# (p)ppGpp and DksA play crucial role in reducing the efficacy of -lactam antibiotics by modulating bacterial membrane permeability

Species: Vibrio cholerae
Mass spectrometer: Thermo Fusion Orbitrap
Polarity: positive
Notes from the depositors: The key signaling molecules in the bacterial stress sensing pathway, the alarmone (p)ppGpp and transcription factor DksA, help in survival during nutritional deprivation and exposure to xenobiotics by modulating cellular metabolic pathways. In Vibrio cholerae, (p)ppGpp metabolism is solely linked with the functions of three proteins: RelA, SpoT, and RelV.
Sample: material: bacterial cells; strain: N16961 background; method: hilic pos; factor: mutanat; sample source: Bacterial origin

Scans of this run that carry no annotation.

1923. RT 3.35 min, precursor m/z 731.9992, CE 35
91.9669 = 597
93.9638 = 113
108.9934 = 1000
109.9775 = 38
110.9906 = 222
119.8797 = 32
126.0198 = 56
197.9735 = 389
199.9707 = 307
201.9676 = 48
241.7561 = 42
250.9770 = 146
252.9740 = 160
292.2380 = 38
303.9810 = 487
305.9775 = 684
307.9749 = 190
346.8050 = 36
356.9847 = 275
358.9810 = 584
360.9789 = 193
690.9003 = 43
700.8637 = 40

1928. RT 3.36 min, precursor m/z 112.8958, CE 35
80.0721 = 436
95.0243 = 1000
112.8960 = 629

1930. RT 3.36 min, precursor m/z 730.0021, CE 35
55.9900 = 102
91.9669 = 913
108.9935 = 1000
110.9904 = 108
180.9748 = 100
197.9735 = 618
199.9709 = 211
239.0738 = 95
250.9773 = 148
303.9805 = 883
305.9777 = 646
356.9841 = 719
358.9808 = 517
384.4666 = 113
492.8185 = 116
544.1046 = 105
727.6102 = 118

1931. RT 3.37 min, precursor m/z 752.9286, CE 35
100.0486 = 55
112.8962 = 762
114.8934 = 166
129.9228 = 1000
130.9070 = 94
131.9201 = 216
147.9333 = 59
165.8996 = 117
167.8969 = 77
190.1283 = 51
218.9030 = 546
220.9001 = 523
222.8970 = 77
246.9099 = 42
271.9062 = 239
273.9034 = 154
324.9094 = 325
326.9070 = 584
328.9045 = 168
364.9997 = 54
377.9135 = 348
379.9102 = 646
381.9084 = 230
558.5612 = 51
567.5687 = 51

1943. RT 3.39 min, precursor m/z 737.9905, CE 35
53.9576 = 118
59.0201 = 110
64.0436 = 116
65.0955 = 114
78.9459 = 109
91.9667 = 310
93.9640 = 223
108.9935 = 1000
110.9907 = 414
165.1626 = 117
197.9733 = 156
199.9705 = 309
201.9674 = 170
216.2659 = 116
252.9747 = 150
305.9782 = 312
307.9749 = 732
309.9717 = 315
331.1608 = 126
360.9784 = 549
362.9754 = 528
364.9727 = 214
371.6819 = 116
392.3036 = 121
418.9861 = 118
528.0186 = 120
540.6600 = 100
545.5911 = 115
726.9127 = 136

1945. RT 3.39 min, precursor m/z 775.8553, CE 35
52.9637 = 68
67.0113 = 70
112.8962 = 92
179.8281 = 65
186.8289 = 906
188.8264 = 897
190.8241 = 180
195.2157 = 70
219.8271 = 70
239.8324 = 686
241.8297 = 1000
243.8266 = 302
292.8354 = 150
294.8330 = 234
322.3061 = 71
345.8393 = 301
347.8365 = 646
349.8339 = 296
398.8430 = 102
400.8393 = 713
402.8371 = 576
404.8346 = 154
427.5049 = 86
430.0582 = 74
703.0745 = 76
753.8585 = 70

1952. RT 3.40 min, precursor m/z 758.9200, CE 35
72.9016 = 219
74.9502 = 199
97.0842 = 189
108.0682 = 186
112.8963 = 992
114.8935 = 803
122.1084 = 202
129.1122 = 213
129.9229 = 917
131.9199 = 725
135.0348 = 178
149.9304 = 248
149.9627 = 192
149.9722 = 267
149.9899 = 284
149.9979 = 304
150.0062 = 173
220.9001 = 1000
222.8974 = 486
273.9047 = 320
275.9009 = 252
299.0617 = 301
326.9069 = 776
328.9043 = 934
330.9013 = 534
334.7064 = 222
379.9115 = 364
381.9078 = 733
381.9774 = 204
383.9051 = 947
385.9008 = 291
700.8832 = 195
724.5073 = 213
725.1897 = 227
743.6317 = 244

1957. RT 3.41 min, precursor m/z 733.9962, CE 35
55.9899 = 57
64.0332 = 49
64.9070 = 61
91.9669 = 552
93.9637 = 196
108.9935 = 1000
110.9903 = 260
126.0197 = 106
148.0555 = 58
197.9735 = 384
199.9706 = 443
201.9672 = 152
250.9770 = 107
252.9738 = 213
303.9803 = 310
305.9777 = 767
307.9746 = 541
309.9722 = 76
348.8324 = 56
356.9846 = 203
358.9807 = 657
360.9785 = 543
362.9757 = 86
409.2613 = 62
524.3782 = 59
530.0210 = 66
728.3922 = 58

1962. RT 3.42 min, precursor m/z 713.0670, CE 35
62.0928 = 40
71.0374 = 192
73.0345 = 52
76.0873 = 62
88.0641 = 620
90.0610 = 176
105.0906 = 44
124.0403 = 43
177.0443 = 418
179.0413 = 512
181.0382 = 91
227.0409 = 42
232.0444 = 127
283.0513 = 429
285.0481 = 1000
287.0451 = 547
289.0422 = 77
336.0539 = 78
338.0513 = 343
340.0477 = 213
342.0452 = 45
391.0552 = 53
491.1303 = 43
670.2838 = 39

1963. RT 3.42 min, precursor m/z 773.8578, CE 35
50.9540 = 87
80.8889 = 89
105.0827 = 106
110.9597 = 113
117.0932 = 108
186.8289 = 1000
188.8264 = 518
224.7797 = 82
239.8324 = 625
241.8295 = 587
292.8360 = 174
294.8332 = 225
345.8390 = 206
347.8366 = 241
349.8339 = 96
353.4017 = 85
398.2421 = 175
398.8436 = 111
400.8399 = 335
402.8368 = 130
617.1984 = 107

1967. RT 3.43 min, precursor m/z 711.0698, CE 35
53.9332 = 70
64.0010 = 83
88.0639 = 192
90.0610 = 90
99.0025 = 69
143.0049 = 81
143.8547 = 82
177.0439 = 325
179.0410 = 259
187.2118 = 74
202.8511 = 80
230.0474 = 104
232.0442 = 106
283.0510 = 667
285.0481 = 1000
287.0439 = 141
288.9545 = 80
336.0560 = 104
338.0510 = 400
514.4734 = 75

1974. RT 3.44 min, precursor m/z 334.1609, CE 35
59.0609 = 1000

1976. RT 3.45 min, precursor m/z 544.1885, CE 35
137.0465 = 1000
269.0890 = 43

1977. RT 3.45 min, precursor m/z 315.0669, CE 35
50.9996 = 96
93.0607 = 92
137.0464 = 1000
138.0435 = 92
138.0497 = 262
208.1555 = 91
235.0974 = 84
237.1338 = 80
315.0685 = 555

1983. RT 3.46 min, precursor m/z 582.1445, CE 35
175.0023 = 105
307.0452 = 1000
314.0647 = 389

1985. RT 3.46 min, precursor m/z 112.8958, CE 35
53.1024 = 516
61.1901 = 450
83.6858 = 539
83.8017 = 407
91.7574 = 546
111.1235 = 457
112.8961 = 1000

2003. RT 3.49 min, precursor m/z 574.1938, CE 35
74.9384 = 54
100.9692 = 55
135.9977 = 53
139.9146 = 71
149.9665 = 69
149.9748 = 67
149.9933 = 85
175.0021 = 132
183.1333 = 49
226.0697 = 92
298.0907 = 601
299.0950 = 350
307.0452 = 1000
352.0198 = 70
389.1506 = 71
498.3723 = 53
500.8398 = 63
503.7648 = 51
521.5663 = 54
527.8049 = 51

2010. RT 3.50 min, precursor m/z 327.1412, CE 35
59.0608 = 1000
137.0464 = 56

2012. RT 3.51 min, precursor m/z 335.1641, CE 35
59.0608 = 1000
60.0578 = 81
60.0640 = 182
90.9697 = 71
112.8961 = 159
168.0605 = 59
187.0741 = 53
266.3356 = 59

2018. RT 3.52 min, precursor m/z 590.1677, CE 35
112.8961 = 1000
114.8935 = 912
152.8603 = 593
183.0360 = 610
281.7168 = 634
293.3608 = 658
307.0440 = 735
318.8926 = 625
342.7675 = 755

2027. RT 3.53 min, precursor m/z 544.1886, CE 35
66.0993 = 59
83.9362 = 62
137.0464 = 1000
142.9884 = 60
236.1433 = 59
301.3583 = 86
437.1631 = 59

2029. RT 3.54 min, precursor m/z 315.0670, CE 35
111.0070 = 45
137.0464 = 1000
138.0497 = 244
290.8748 = 37

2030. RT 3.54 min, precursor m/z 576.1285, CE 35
175.0023 = 158
307.0451 = 1000
308.0484 = 518
309.0442 = 33

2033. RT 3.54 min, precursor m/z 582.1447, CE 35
53.0034 = 304
99.8913 = 271
125.9156 = 378
213.2146 = 301
217.1720 = 324
307.0440 = 1000
314.0644 = 352
502.9471 = 326

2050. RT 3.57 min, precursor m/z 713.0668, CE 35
61.9346 = 522
119.1382 = 617
126.0913 = 538
179.0410 = 904
181.9406 = 708
285.0479 = 1000
344.9702 = 578
555.9679 = 699
592.0375 = 725
645.6682 = 642

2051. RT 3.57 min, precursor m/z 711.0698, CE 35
70.9714 = 431
80.9920 = 495
103.9642 = 440
119.9897 = 400
126.8737 = 437
162.8075 = 530
168.8723 = 469
178.1952 = 479
179.0415 = 536
231.0934 = 483
283.0514 = 606
285.0475 = 708
307.0457 = 1000
321.7893 = 536
373.7367 = 580
505.2957 = 539
643.4100 = 522

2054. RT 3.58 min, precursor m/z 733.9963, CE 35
91.9667 = 430
101.0485 = 210
108.9933 = 1000
110.9907 = 292
112.8959 = 222
149.9850 = 259
150.0037 = 250
150.0142 = 247
175.1647 = 260
178.8168 = 256
197.9735 = 360
199.9705 = 406
252.9745 = 303
254.0274 = 238
303.9790 = 359
305.9774 = 590
307.9743 = 568
356.9828 = 268
358.9816 = 778
360.9777 = 430
617.2012 = 319
671.6257 = 235

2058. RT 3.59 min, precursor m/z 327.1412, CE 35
59.0608 = 1000
137.0463 = 47

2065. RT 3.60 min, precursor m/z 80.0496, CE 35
53.0388 = 72
80.0499 = 1000

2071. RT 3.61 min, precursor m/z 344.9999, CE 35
59.8895 = 285
62.0259 = 296
121.1170 = 304
122.9645 = 316
149.9661 = 299
149.9755 = 318
149.9955 = 303
150.0066 = 368
158.0077 = 269
170.0672 = 292
178.8650 = 327
194.2109 = 328
212.9584 = 375
251.9566 = 293
267.2944 = 343
315.0528 = 373
345.0010 = 1000

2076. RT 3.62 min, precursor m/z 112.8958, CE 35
59.5818 = 721
61.9789 = 824
72.5507 = 685
73.3846 = 812
87.2830 = 767
112.8961 = 1000

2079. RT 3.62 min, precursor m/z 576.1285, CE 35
103.1251 = 30
175.0023 = 123
176.0060 = 30
307.0452 = 1000
308.0485 = 679
384.0949 = 32
565.2219 = 31

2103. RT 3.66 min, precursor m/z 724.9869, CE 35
65.0940 = 57
83.9446 = 53
103.9594 = 52
112.8961 = 62
119.0840 = 51
225.8904 = 53
290.9516 = 55
303.2939 = 58
306.2364 = 57
307.0450 = 1000
309.0428 = 66
345.0009 = 307
418.9317 = 66
420.9317 = 163

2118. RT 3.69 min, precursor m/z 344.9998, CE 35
61.0859 = 430
90.9053 = 418
112.8964 = 397
142.0469 = 370
215.2490 = 380
235.7737 = 362
297.7685 = 471
345.0014 = 1000

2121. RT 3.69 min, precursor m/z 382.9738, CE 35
53.9262 = 53
71.9596 = 67
112.8962 = 142
114.8936 = 1000
196.8351 = 53
307.0450 = 65
345.0023 = 60

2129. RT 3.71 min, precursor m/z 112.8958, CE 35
50.0493 = 335
60.0839 = 343
112.8960 = 1000

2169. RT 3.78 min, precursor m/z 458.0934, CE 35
95.9330 = 157
97.1091 = 123
102.1323 = 113
112.8962 = 151
146.8960 = 124
173.1634 = 114
190.0132 = 1000
257.1566 = 137
293.9448 = 132
307.0454 = 432
376.0356 = 138

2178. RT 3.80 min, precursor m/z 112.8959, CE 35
51.4106 = 557
52.5440 = 562
59.4910 = 629
60.2790 = 664
61.7462 = 602
62.5508 = 562
86.2664 = 737
87.8972 = 556
89.3615 = 595
112.8963 = 1000

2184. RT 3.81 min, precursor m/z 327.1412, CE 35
52.8587 = 81
59.0607 = 1000
65.1602 = 87
65.1707 = 94
76.7029 = 90
81.2082 = 88
81.3469 = 85
85.4377 = 91
102.7729 = 87
102.8461 = 91
105.9748 = 97
143.0701 = 93
152.5099 = 86

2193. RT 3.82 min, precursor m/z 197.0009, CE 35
60.9851 = 166
100.1216 = 162
103.9390 = 183
111.9844 = 178
132.9586 = 401
152.0574 = 1000
155.9747 = 210
186.2012 = 162
